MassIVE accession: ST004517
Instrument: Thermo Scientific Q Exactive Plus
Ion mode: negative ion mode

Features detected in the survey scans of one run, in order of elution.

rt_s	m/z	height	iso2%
967	145.0519	9.2e4	-
968	183.9343	6.1e5	-
968	169.0254	4.4e5	-
969	639.5314	1.9e5	10
970	90.0097	1.8e5	-
970	84.9907	8.8e4	-
970	124.0015	2.3e5	-
973	106.0410	6.0e5	-
975	124.0015	2.6e5	-
975	169.0255	4.3e5	-
975	113.9262	1.1e5	-
976	113.9261	1.1e5	-
977	116.9284	1.9e5	-
977	131.0363	1.3e5	-
977	145.0520	1.3e5	-
977	107.0363	9.9e4	-
981	124.0015	2.5e5	-
982	124.0015	2.8e5	-
982	99.9258	2.0e5	-
983	106.0410	1.0e6	-
984	196.0364	1.6e5	-
985	485.2825	2.2e5	-
985	169.0255	4.0e5	-
985	124.0015	2.5e5	-
985	116.9208	2.9e5	-
986	106.0410	5.7e5	-
986	113.9262	1.2e5	-
986	112.9856	9.6e5	-
987	116.9284	2.1e5	-
988	639.5318	1.0e5	10
989	99.9258	1.9e5	-
990	637.5159	1.9e5	-
991	99.9258	1.8e5	-
992	106.0410	1.0e6	-
992	116.9284	2.0e5	-
992	598.5052	1.3e5	-
992	196.0364	1.8e5	-
993	113.9262	1.3e5	-
994	116.9284	2.1e5	-
994	776.5756	1.0e5	10
995	815.5876	1.2e5	14
995	145.0519	8.8e4	-
997	443.2475	2.1e5	9
997	489.2531	1.2e5	9
997	528.2641	9.9e4	12
997	99.9258	2.4e5	-
998	113.9262	1.5e5	-
998	169.0255	4.2e5	-
998	84.9907	1.8e5	-
1000	84.9907	1.9e5	-
1002	251.9481	1.1e5	-
1004	113.9262	1.6e5	-
1005	646.4323	1.2e5	12
1005	607.4216	2.3e5	-
1005	639.5317	8.9e4	-
1006	145.0518	9.0e4	-
1007	116.9284	2.7e5	-
1009	169.0255	3.6e5	-
1010	84.9907	2.2e5	-
1011	90.0098	1.1e5	-
1011	196.0364	2.1e5	-
1013	99.9258	2.7e5	-
1013	113.9262	1.6e5	-
1013	116.9285	2.6e5	-
1013	131.0363	9.0e4	-
1013	101.9337	2.5e5	-
1013	619.4213	1.2e5	11
1014	99.9258	2.7e5	-
1014	113.9262	1.6e5	-
1014	98.9391	9.7e4	-
1016	607.5056	1.1e5	11
1017	106.0411	4.6e5	-
1018	84.0091	8.8e5	-
1019	99.9258	2.6e5	-
1020	84.0090	8.1e5	-
1020	90.0097	1.6e5	-
1020	131.0364	1.4e5	-
1020	145.0520	1.2e5	-
1021	124.0015	8.2e5	-
1021	191.0075	4.0e5	-
1021	84.9907	3.8e5	-
1021	113.9262	1.7e5	-
1022	84.0091	8.0e5	-
1022	117.9190	9.3e4	-
1022	98.9391	9.6e4	-
1024	99.9258	2.7e5	-
1024	113.9262	1.7e5	-
1026	99.9258	2.8e5	-
1026	113.9262	1.8e5	-
1026	117.9190	1.0e5	-
1027	106.0410	2.9e5	-
1027	381.3373	3.6e5	3
1027	355.3218	1.4e5	3
1028	124.0015	7.7e5	-
1028	84.9907	3.9e5	-
1028	113.9262	1.9e5	-
1028	98.9391	1.1e5	-
1029	106.0410	4.9e5	-
1030	84.9907	3.8e5	-
1030	99.9258	3.3e5	-
1030	653.5472	2.4e5	-
1030	113.9262	2.0e5	-
1030	117.9190	1.1e5	-
1031	614.5362	1.1e5	9
1031	106.0411	2.7e5	-
1032	196.0364	1.8e5	-
1033	98.9391	1.2e5	-
1033	84.9907	4.1e5	-
1033	169.0255	3.2e5	-
1033	139.9445	2.3e5	-
1033	106.0410	1.9e5	-
1033	298.0057	1.5e5	-
1033	151.9965	1.1e5	-
1033	152.9781	1.1e5	-
1033	251.9219	1.0e5	-
1033	173.9785	8.9e4	-
1034	145.9236	2.7e5	-
1034	117.9191	1.1e5	-
1035	116.9284	4.1e5	-
1035	99.9258	3.5e5	-
1035	113.9262	2.2e5	-
1035	98.9392	1.3e5	-
1037	621.4370	5.3e5	9
1037	106.0410	6.3e5	-
1037	98.9392	1.4e5	-
1037	142.9676	1.0e5	50
1038	113.9262	2.4e5	-
1038	145.9236	2.8e5	-
1040	84.0090	5.4e5	-
1040	116.9284	3.9e5	-
1040	117.9191	1.3e5	-
1041	660.4480	2.9e5	9
1041	663.5318	1.2e5	11
1042	84.9907	4.6e5	-
1042	90.0097	1.1e5	-
1044	191.0075	6.7e5	-
1044	99.9258	2.4e5	-
1045	98.9391	1.1e5	-
1046	113.9261	1.9e5	-
1046	80.0118	1.2e5	-
1046	733.6462	9.8e4	15
1047	106.0410	1.8e5	-
1048	84.0078	1.3e5	-
1049	614.5361	4.4e5	10
1050	116.9284	3.6e5	-
1050	145.9236	2.4e5	-
1050	152.9781	1.4e5	-
1050	84.9907	7.2e5	-
1050	151.9965	1.7e5	-
1052	106.0410	5.9e5	-
1052	117.9190	1.1e5	-
1053	116.9284	4.1e5	-
1053	151.9965	1.9e5	-
1055	116.9284	4.8e5	-
1055	139.9445	2.7e5	-
1057	145.0519	1.6e5	-
1057	131.0363	1.4e5	-
1057	107.0363	9.3e4	-
1057	116.0254	8.8e4	-
1057	151.9965	2.2e5	-
1057	98.9392	1.4e5	-
1057	90.0098	1.4e5	-
1058	113.9262	2.5e5	-
1058	84.0091	6.2e5	-
1058	117.9191	1.3e5	-
1059	116.9284	5.4e5	-
1059	151.9964	2.4e5	-
1059	212.9894	1.0e5	-
1061	99.9258	4.3e5	-
1061	113.9262	2.5e5	-
1061	251.9480	8.7e4	-
1062	116.9284	5.1e5	-
1062	298.0057	2.4e5	-
1063	405.0040	1.1e5	-
1063	145.0516	1.1e5	-
1064	101.9337	4.3e5	-
1064	98.9392	1.7e5	-
1065	117.9190	1.4e5	-
1066	84.0091	8.1e5	-
1066	84.9907	7.4e5	-
1066	116.9285	4.8e5	-
1066	145.9236	3.6e5	-
1066	113.9262	2.6e5	-
1066	169.0255	2.2e5	-
1067	131.0364	1.1e5	-
1067	90.0097	9.7e4	-
1068	196.0364	1.6e5	-
1069	84.0091	8.4e5	-
1069	653.5108	5.5e5	9
1070	614.4998	3.8e5	8
1071	369.3373	1.4e5	4
1072	84.0091	7.2e5	-
1072	116.9284	4.8e5	-
1074	145.9236	3.5e5	-
1074	113.9262	2.7e5	-
1074	151.9964	2.3e5	-
1074	117.9190	1.5e5	-
1076	84.9907	6.3e5	-
1076	106.0410	5.9e5	-
1077	84.9907	7.2e5	1
